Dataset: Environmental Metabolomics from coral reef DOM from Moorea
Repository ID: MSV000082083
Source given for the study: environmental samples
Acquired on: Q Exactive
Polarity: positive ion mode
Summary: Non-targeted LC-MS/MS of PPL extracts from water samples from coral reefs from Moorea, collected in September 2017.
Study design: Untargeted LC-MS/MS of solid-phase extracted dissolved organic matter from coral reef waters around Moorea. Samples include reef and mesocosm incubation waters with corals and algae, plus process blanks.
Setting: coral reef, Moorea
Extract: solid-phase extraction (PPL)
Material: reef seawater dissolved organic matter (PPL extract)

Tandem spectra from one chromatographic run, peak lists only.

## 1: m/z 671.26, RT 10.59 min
mz,intensity
83.0494,9
95.0857,5
101.0599,18
111.0442,53
123.0810,2
129.0548,37
147.0656,5
169.0865,11
187.0962,2
223.0734,4
227.1295,5
263.1047,100
291.1970,2
449.1935,16

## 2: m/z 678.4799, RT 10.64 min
mz,intensity
85.1014,18
87.0442,21
89.0599,100
121.0649,18
131.0704,8
133.0861,66
147.0807,10
149.0964,10
165.0912,10
177.1125,19
247.2060,23
291.2319,31
661.4515,6
678.4832,6

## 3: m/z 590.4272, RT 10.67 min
mz,intensity
85.1014,23
87.0442,15
89.0598,100
121.0649,28
133.0861,71
147.0806,12
149.0962,10
165.0912,18
177.1125,21
209.1174,9
247.2059,25
291.2318,41
447.2584,9
573.4010,14

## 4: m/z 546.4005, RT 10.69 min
mz,intensity
85.1014,22
87.0442,10
89.0599,100
121.0649,38
133.0861,78
147.0806,12
149.0964,10
165.0913,26
177.1126,22
209.1174,13
247.2059,28
291.2319,41
403.2332,22
529.3745,22

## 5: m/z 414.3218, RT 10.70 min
mz,intensity
85.1014,22
89.0598,53
93.0700,9
121.0649,77
133.0861,28
147.0806,7
165.0913,49
177.1125,7
183.1018,5
209.1175,13
247.2059,6
271.1541,100
291.2318,6
397.2950,6

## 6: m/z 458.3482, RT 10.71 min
mz,intensity
85.1014,26
89.0599,92
93.0700,9
121.0649,83
133.0861,69
147.0806,12
165.0913,55
177.1125,11
209.1175,22
227.1281,7
247.2059,21
291.2318,25
315.1805,100
441.3217,26

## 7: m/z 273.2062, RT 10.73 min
mz,intensity
83.0494,11
97.0649,9
101.0598,12
111.0442,100
115.0755,62
129.0547,25
143.0705,92
147.0653,4
161.0811,58

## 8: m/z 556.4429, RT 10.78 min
mz,intensity
85.1014,5
87.0443,5
89.0599,100
133.0861,72
177.1124,22
221.1377,3
283.1751,4
327.2024,4
371.2281,26
447.3462,2
556.4368,3

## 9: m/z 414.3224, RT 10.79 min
mz,intensity
85.1014,13
89.0599,59
93.0699,13
95.0856,11
99.0443,20
121.0649,90
133.0861,31
139.0392,32
165.0912,63
209.1172,15
271.1541,100
396.3649,15
397.2975,11
414.3166,30

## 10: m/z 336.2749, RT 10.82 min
mz,intensity
85.1014,6
87.0443,4
89.0599,86
107.0705,8
117.0548,54
119.0705,3
133.0862,14
151.0968,100
179.0918,15
220.1419,3

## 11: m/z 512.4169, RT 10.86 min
mz,intensity
85.1014,17
87.0442,4
89.0598,100
97.1013,5
111.1169,3
117.0911,6
133.0860,55
177.1123,16
221.1383,3
257.2476,7
301.2737,4
327.2014,7
447.3471,3
495.3895,10

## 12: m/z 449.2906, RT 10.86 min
mz,intensity
81.0702,32
85.1014,33
93.0701,23
95.0857,39
107.0857,20
113.0963,39
121.1014,41
139.1121,33
147.1171,24
165.1276,26
277.2164,100
295.2270,51
309.2424,41
449.2932,59

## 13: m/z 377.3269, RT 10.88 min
mz,intensity
81.0704,4
83.0858,3
85.1014,43
89.0599,100
95.0857,5
97.1014,3
99.1170,3
107.0705,8
133.0862,48
151.0968,8
177.1127,9
195.1231,45
277.1807,5
377.3245,6

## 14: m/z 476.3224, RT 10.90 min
mz,intensity
83.0494,5
97.0649,2
101.0598,9
111.0442,43
115.0755,7
129.0548,13
143.0705,12
147.0654,2
169.0862,6
187.0967,6
201.1124,100
299.2217,47

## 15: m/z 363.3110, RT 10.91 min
mz,intensity
85.1014,16
89.0599,100
97.1013,3
107.0704,6
120.0808,2
133.0862,33
151.0968,5
177.1126,6
195.1231,17
363.3155,4

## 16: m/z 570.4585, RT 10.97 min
mz,intensity
85.1014,23
87.0443,6
89.0599,100
99.1169,3
117.0912,6
133.0862,73
177.1125,23
183.2111,6
221.1387,5
227.2012,7
283.1754,3
371.2285,11
447.3468,4
553.4318,8

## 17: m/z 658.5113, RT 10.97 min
mz,intensity
85.1014,11
87.0443,9
89.0599,100
117.0912,5
131.0708,3
133.0861,72
177.1125,22
183.2113,2
221.1384,4
227.2011,9
271.2646,2
283.1756,3
447.3472,4
459.2812,11

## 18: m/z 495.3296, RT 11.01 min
mz,intensity
183.0631,14
335.2560,15
495.3304,100

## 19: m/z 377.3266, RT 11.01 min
mz,intensity
85.1014,30
89.0599,100
97.1014,2
99.1169,2
107.0704,8
111.1169,2
133.0861,50
151.0967,9
177.1123,8
195.1230,49
336.2442,3
377.3237,3

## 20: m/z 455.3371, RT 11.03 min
mz,intensity
81.0701,47
83.0858,44
95.0857,49
97.1013,35
109.1014,36
111.0442,100
115.0755,52
129.0548,53
133.1013,30
143.0705,52
161.0811,76
245.2267,55
263.2372,42
455.3369,34

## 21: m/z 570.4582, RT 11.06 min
mz,intensity
85.1014,12
87.0442,5
89.0598,100
117.0911,3
133.0860,64
177.1124,20
183.2109,3
221.1387,3
283.1751,3
327.2012,3
371.2281,13
447.3475,3
553.4349,5

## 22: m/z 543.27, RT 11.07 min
mz,intensity
97.1029,5
101.0614,4
111.0459,12
125.0981,4
129.0567,7
187.0966,4
227.1279,6
245.0554,4
263.1047,5
281.1727,21
299.2213,6
321.2040,6
507.2936,100
543.2696,67

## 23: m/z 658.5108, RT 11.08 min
mz,intensity
85.1014,12
87.0441,9
89.0599,100
97.1013,2
117.0911,7
125.0962,2
131.0702,4
133.0861,61
177.1121,18
181.1227,7
213.1488,3
227.2010,30
271.2623,2
459.2814,2

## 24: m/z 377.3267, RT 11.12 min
mz,intensity
85.1014,14
89.0599,100
107.0704,7
133.0861,40
151.0967,6
177.1125,8
195.1230,29
377.3276,3

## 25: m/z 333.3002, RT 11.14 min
mz,intensity
85.1014,14
89.0599,100
107.0703,6
133.0863,17
149.0960,3
151.0968,42
283.2410,2
301.2140,2

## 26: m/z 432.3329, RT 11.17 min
mz,intensity
83.0494,7
83.0858,11
97.1013,47
101.0599,46
107.0856,6
111.0442,52
125.0963,80
129.0547,58
143.0704,7
143.1068,10
147.0654,52
157.1226,100
161.0811,7
303.1804,8

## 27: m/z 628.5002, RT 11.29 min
mz,intensity
83.0859,4
85.1014,17
87.0443,6
89.0599,100
97.1013,6
111.1171,4
117.0911,8
133.0861,57
149.0965,4
177.1125,20
285.2786,5
329.3046,3
447.3472,4
611.4734,6

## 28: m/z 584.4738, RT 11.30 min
mz,intensity
83.0858,4
85.1014,16
87.0443,6
89.0599,100
97.1013,6
111.1170,3
117.0911,5
133.0861,54
177.1124,17
285.2789,6
329.3048,4
371.2273,5
447.3467,4
567.4476,9

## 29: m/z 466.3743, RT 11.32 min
mz,intensity
85.1014,7
89.0598,16
103.0755,5
117.0547,100
133.0861,8
161.0811,8
267.1439,10
271.2632,2
466.3741,2

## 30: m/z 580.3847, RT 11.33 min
mz,intensity
81.0701,47
95.0857,54
107.0857,25
121.1013,31
137.1327,58
155.1069,63
155.1432,48
191.1796,23
219.2112,27
247.2059,41
265.2164,59
316.1757,100
334.2743,56
580.3853,66

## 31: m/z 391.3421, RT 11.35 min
mz,intensity
83.0858,2
85.1014,17
89.0599,100
97.1013,3
107.0704,7
133.0861,36
151.0968,5
177.1124,6
195.1230,18
391.3417,4

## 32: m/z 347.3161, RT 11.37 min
mz,intensity
83.0857,2
85.1014,15
89.0599,100
97.1013,3
107.0704,6
133.0862,20
151.0968,38
297.2570,2

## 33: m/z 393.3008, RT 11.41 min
mz,intensity
81.0701,6
93.0700,5
101.0962,5
107.0857,7
121.1012,4
123.0806,4
135.0806,15
147.1169,6
165.1279,5
177.1277,21
191.1435,5
209.1537,5
329.2475,4
361.2744,100

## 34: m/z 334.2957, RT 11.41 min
mz,intensity
85.1014,6
103.0391,57
117.0548,100
135.0653,82
317.2711,4

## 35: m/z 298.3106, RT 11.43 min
mz,intensity
87.0443,4
172.1707,3
298.3104,100

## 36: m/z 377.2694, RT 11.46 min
mz,intensity
81.0701,12
93.0700,12
97.0649,12
107.0857,14
135.1169,51
153.1276,36
163.1121,14
191.1069,67
203.1434,17
231.1594,57
261.1853,19
317.2480,13
345.2432,100
377.2679,25

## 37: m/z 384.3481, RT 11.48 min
mz,intensity
81.0703,15
83.0858,20
93.0703,5
95.0857,12
97.1014,17
109.1014,7
111.1167,5
114.0914,100
135.1171,7
146.1179,21
303.3036,7
321.3170,20
338.3424,61
352.2581,6

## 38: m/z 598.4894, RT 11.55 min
mz,intensity
83.0857,3
85.1014,17
87.0443,6
89.0599,100
97.1014,7
111.1170,4
117.0913,5
133.0861,56
177.1127,16
221.1392,4
299.2952,4
371.2287,5
447.3507,3
581.4598,5

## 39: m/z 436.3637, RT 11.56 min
mz,intensity
85.1014,7
87.0443,5
89.0599,14
103.0756,3
117.0548,100
147.1018,2
161.0813,3
163.0966,6
223.1181,18
285.2786,3

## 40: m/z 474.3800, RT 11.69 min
mz,intensity
83.0493,6
101.0598,48
111.0442,63
111.1169,85
129.0547,100
147.0652,97
199.1693,10
239.1645,2
241.1801,8
259.1904,13
369.3003,6
447.3471,5

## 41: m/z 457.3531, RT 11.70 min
mz,intensity
83.0494,7
83.0857,2
101.0599,51
111.0442,57
111.1170,77
129.0548,87
147.0654,100
199.1696,6
241.1800,4
259.1909,4
447.3479,7

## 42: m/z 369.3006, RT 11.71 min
mz,intensity
81.0700,3
83.0495,6
101.0599,76
111.0443,63
111.1171,83
113.9445,3
129.0548,91
147.0655,100
306.8717,3
324.3264,4

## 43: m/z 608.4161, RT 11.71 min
mz,intensity
81.0702,39
83.0858,27
95.0856,63
107.0856,27
109.1013,61
121.1013,30
155.1068,63
165.1640,29
183.1747,32
275.2372,35
293.2474,58
316.1757,100
362.3059,50
608.4169,66

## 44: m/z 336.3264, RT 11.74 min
mz,intensity
81.0701,100
83.0858,64
93.0700,27
95.0857,90
97.1014,56
107.0856,29
109.1014,72
121.1012,41
123.1171,40
133.1016,25
135.1171,32
301.2896,42
319.3000,83
336.3260,28

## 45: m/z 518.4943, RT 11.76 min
mz,intensity
81.0701,5
83.0859,4
93.0700,4
94.0653,10
95.0856,6
119.0856,4
121.1013,4
250.2532,7
256.2639,5
262.2531,100
280.2636,16
297.2796,4
500.4840,5
518.4948,7

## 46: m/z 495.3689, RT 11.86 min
mz,intensity
81.0702,19
95.0856,19
157.0864,20
285.2577,21
303.2683,65
361.2742,33
363.2901,100
367.3005,22
385.3110,30
399.3264,38
417.3368,20
427.3211,27
445.3321,34
477.3582,32

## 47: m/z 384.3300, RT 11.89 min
mz,intensity
81.0701,83
83.0857,50
95.0856,96
97.1013,48
109.1014,65
111.1170,20
121.1013,33
123.1170,36
133.1013,21
135.1170,27
161.1328,21
301.2890,48
319.2998,100
336.3262,47

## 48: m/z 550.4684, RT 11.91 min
mz,intensity
81.0700,23
83.0857,20
89.0599,100
95.0855,24
97.1016,28
109.1014,8
111.1170,16
133.0863,67
177.1131,16
189.1268,15
197.1535,9
262.2542,7
283.1762,10
514.4459,22

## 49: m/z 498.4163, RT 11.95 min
mz,intensity
81.0701,55
83.0858,34
93.0700,45
95.0858,33
97.1013,36
107.0857,32
109.1014,63
123.1169,43
133.1013,100
151.1120,80
245.2269,44
263.2373,48
299.2584,48
481.3896,84

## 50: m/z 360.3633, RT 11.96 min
mz,intensity
91.0543,36
268.2998,22
278.1204,5
342.3169,2
360.3629,100

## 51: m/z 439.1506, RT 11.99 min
mz,intensity
371.1635,100

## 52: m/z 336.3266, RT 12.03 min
mz,intensity
81.0701,90
83.0858,47
95.0856,100
97.1013,47
107.0856,24
109.1013,59
121.1012,32
123.1169,28
133.1011,28
135.1168,21
147.1169,20
301.2893,37
319.3004,58
336.3259,20

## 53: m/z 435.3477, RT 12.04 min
mz,intensity
81.0702,38
95.0856,49
107.0857,24
109.1014,27
119.0856,22
131.0856,26
133.1015,22
145.1014,20
299.2740,26
301.2892,32
305.2836,28
325.2895,31
399.3263,100
417.3370,37

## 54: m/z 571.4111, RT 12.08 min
mz,intensity
209.1152,100
227.1177,5
227.2024,5
385.2858,3
431.2538,12
571.4119,87

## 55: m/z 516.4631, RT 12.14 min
mz,intensity
81.0702,10
87.0443,6
95.0857,10
97.1009,2
101.0595,2
111.0436,3
111.1172,5
129.0542,2
137.1327,21
147.0651,3
199.1695,100
516.4642,35

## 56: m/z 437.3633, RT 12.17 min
mz,intensity
81.0702,32
83.0859,19
93.0700,39
95.0858,50
107.0856,32
109.1015,43
121.1011,31
147.1167,28
149.1331,35
157.0862,72
159.1171,18
396.1858,17
401.3407,17
419.3529,100

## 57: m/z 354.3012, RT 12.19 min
mz,intensity
88.0759,4
99.0442,51
102.0914,3
103.0755,6
240.1965,2
256.2638,78
322.2519,2
354.3036,100

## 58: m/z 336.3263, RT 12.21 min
mz,intensity
81.0701,94
83.0857,58
95.0856,100
97.1013,49
107.0856,24
109.1014,72
119.0858,21
121.1013,34
123.1169,31
133.1013,25
135.1169,32
301.2890,48
319.2999,81
336.3264,30

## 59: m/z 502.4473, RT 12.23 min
mz,intensity
81.0701,2
111.0442,4
129.0547,2
185.1540,100
263.1049,11
502.4485,31

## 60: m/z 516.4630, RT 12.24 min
mz,intensity
81.0702,9
87.0443,6
95.0858,10
111.1168,4
137.1327,17
199.1696,100
516.4636,51

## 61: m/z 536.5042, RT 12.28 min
mz,intensity
79.0544,8
80.0497,10
81.0699,11
82.0653,8
91.0543,7
93.0701,12
94.0653,41
95.0858,13
119.0855,11
250.2532,10
262.2531,100
280.2636,92
299.0615,11
518.4914,9

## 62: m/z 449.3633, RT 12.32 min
mz,intensity
81.0701,43
95.0856,67
105.0699,34
107.0856,42
109.1013,50
119.0855,33
121.1013,36
145.1014,41
147.1170,42
159.1172,35
205.1228,35
315.3048,51
413.3419,100
431.3535,39

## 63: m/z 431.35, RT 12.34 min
mz,intensity
81.0702,5
83.0858,2
90.9768,100
95.0857,9
107.0858,2
121.1010,3
133.1013,2
145.1014,3
158.9644,83
173.0961,2
226.9519,72
315.3051,5
413.3425,7
431.3548,17

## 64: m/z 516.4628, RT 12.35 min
mz,intensity
81.0702,9
83.0858,2
87.0443,4
95.0857,10
97.1016,3
109.1015,3
111.1171,6
137.1327,15
199.1696,100
299.2584,4
516.4642,40

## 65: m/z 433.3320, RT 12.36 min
mz,intensity
81.0701,41
95.0856,75
109.1014,39
121.1016,24
133.1013,25
147.1171,21
149.1326,24
157.0864,100
173.1320,32
313.2893,55
355.3011,42
383.2954,37
387.3262,52
397.3114,25

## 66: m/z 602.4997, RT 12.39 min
mz,intensity
83.0493,6
101.0598,11
102.0914,6
111.0442,32
129.0548,16
147.0658,5
155.0704,49
171.1387,5
173.0812,57
187.0969,6
285.2061,100
299.2216,25
327.2533,21
602.5001,97

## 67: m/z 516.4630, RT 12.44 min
mz,intensity
81.0702,9
87.0443,6
95.0856,11
111.1170,4
137.1328,16
199.1695,100
516.4636,47

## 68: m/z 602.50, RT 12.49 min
mz,intensity
83.0493,7
89.0236,2
101.0597,5
102.0916,4
111.0442,22
127.0755,2
129.0547,7
155.0704,65
173.0811,66
285.2061,100
602.4999,77

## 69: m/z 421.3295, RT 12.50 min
mz,intensity
80.9481,32
84.8703,2
90.9766,42
119.0858,3
146.9823,5
158.9648,17
168.0320,3
216.9235,25
226.9518,14
321.1430,4
421.3262,100

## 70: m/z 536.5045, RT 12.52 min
mz,intensity
79.0545,8
80.0499,10
81.0700,15
82.0654,7
91.0542,10
93.0700,9
94.0653,46
95.0858,9
105.0702,7
119.0855,9
133.1012,11
262.2531,100
280.2635,81
518.4919,8

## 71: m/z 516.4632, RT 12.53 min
mz,intensity
81.0701,8
87.0442,4
95.0857,8
111.1167,2
137.1327,11
199.1695,100
516.4641,45

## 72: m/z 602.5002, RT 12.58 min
mz,intensity
83.0494,4
89.0234,2
101.0599,4
102.0914,4
111.0442,17
129.0549,5
155.0705,54
173.0811,58
285.2061,100
602.4999,78

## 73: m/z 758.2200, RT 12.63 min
mz,intensity
91.0575,34
149.0448,13
167.0556,30
225.0433,16
239.0953,26
281.0507,10
283.0308,7
285.0083,12
299.0616,100
344.9772,14
355.0704,14
359.0290,36
415.0360,11
429.0890,10

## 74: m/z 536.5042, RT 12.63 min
mz,intensity
79.0545,7
80.0496,9
81.0702,8
82.0653,7
91.0543,6
93.0699,7
94.0653,43
95.0857,8
96.0809,7
133.1013,8
250.2530,9
262.2532,97
280.2637,100
518.4919,8

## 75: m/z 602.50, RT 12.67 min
mz,intensity
83.0493,5
89.0234,2
101.0598,4
102.0914,4
111.0442,18
127.0755,2
129.0547,5
155.0704,53
173.0810,58
285.2061,100
602.4999,71

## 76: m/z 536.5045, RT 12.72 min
mz,intensity
79.0546,6
80.0499,10
81.0700,10
91.0544,6
93.0701,7
94.0653,39
95.0855,11
96.0810,7
105.0700,7
119.0856,8
133.1016,6
262.2532,100
280.2637,88
518.4905,5

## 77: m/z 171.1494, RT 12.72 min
mz,intensity
83.0857,11
89.0711,69
100.1121,4
171.1493,100

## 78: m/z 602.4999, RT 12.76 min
mz,intensity
83.0493,6
89.0234,2
101.0598,4
102.0914,4
111.0442,19
127.0755,2
129.0547,6
155.0704,56
173.0811,59
285.2061,100
602.4999,79

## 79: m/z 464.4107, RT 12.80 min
mz,intensity
84.0812,2
90.9767,3
112.0759,100
126.0916,15
144.1022,100
423.2600,3

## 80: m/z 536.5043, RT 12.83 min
mz,intensity
79.0545,5
80.0497,14
81.0701,11
82.0654,6
91.0544,6
93.0701,8
94.0653,43
95.0855,10
119.0859,7
133.1015,6
250.2539,6
262.2532,100
280.2637,74
518.4951,8

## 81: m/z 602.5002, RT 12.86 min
mz,intensity
83.0494,5
89.0235,2
101.0599,4
102.0916,3
111.0442,17
127.0756,2
129.0548,6
155.0705,54
173.0812,56
285.2063,100
602.5003,76

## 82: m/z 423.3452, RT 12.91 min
mz,intensity
82.9452,13
90.9770,10
218.9202,4
226.9518,4
423.3438,100

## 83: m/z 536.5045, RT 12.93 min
mz,intensity
80.0498,11
81.0701,11
91.0543,7
93.0701,10
94.0653,39
95.0856,11
96.0808,6
109.1013,6
119.0856,6
121.1014,7
133.1012,6
262.2531,100
280.2637,72
518.4914,7

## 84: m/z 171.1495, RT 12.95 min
mz,intensity
83.0858,11
89.0711,67
100.1121,3
171.1494,100

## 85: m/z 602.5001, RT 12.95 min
mz,intensity
83.0494,5
101.0599,3
102.0915,4
111.0442,16
129.0548,4
155.0705,52
173.0811,53
285.2061,100
602.5000,82

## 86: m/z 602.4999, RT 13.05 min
mz,intensity
83.0493,6
85.0649,2
89.0234,3
101.0598,4
102.0914,4
111.0442,19
127.0754,2
129.0547,6
155.0704,57
173.0810,62
285.2061,100
602.5000,71

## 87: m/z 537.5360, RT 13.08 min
mz,intensity
80.0500,5
90.9769,8
93.0703,5
94.0654,30
107.0858,5
262.2531,32
263.2566,40
280.2634,23
281.2671,34
281.2961,31
282.2793,100
299.3062,18
491.2493,9
519.5004,5

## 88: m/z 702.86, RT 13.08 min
mz,intensity
85.8802,5
89.0597,9
90.9767,34
158.9645,30
197.0603,5
197.2265,5
226.9518,100
294.9414,6
362.9266,27
423.8140,5

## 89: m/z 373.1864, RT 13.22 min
mz,intensity
83.0494,14
85.0288,4
95.0857,5
101.0599,25
111.0442,67
123.0807,3
129.0548,32
141.0916,4
147.0656,8
169.0863,19
187.0968,100
227.1281,11
245.1391,7
373.1876,34

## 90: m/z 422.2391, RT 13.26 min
mz,intensity
83.0494,5
101.0599,6
111.0442,34
115.0755,7
129.0548,13
143.0705,9
161.0811,5
169.0861,8
187.0967,12
201.1124,100
227.1273,2
245.1386,44
387.2023,17

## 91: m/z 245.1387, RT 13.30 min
mz,intensity
83.0493,25
85.0285,6
95.0856,7
101.0599,43
107.0854,2
111.0442,100
115.0388,6
123.0805,5
129.0547,51
147.0654,14
169.0860,17
187.0966,30
227.1268,3
245.1381,66
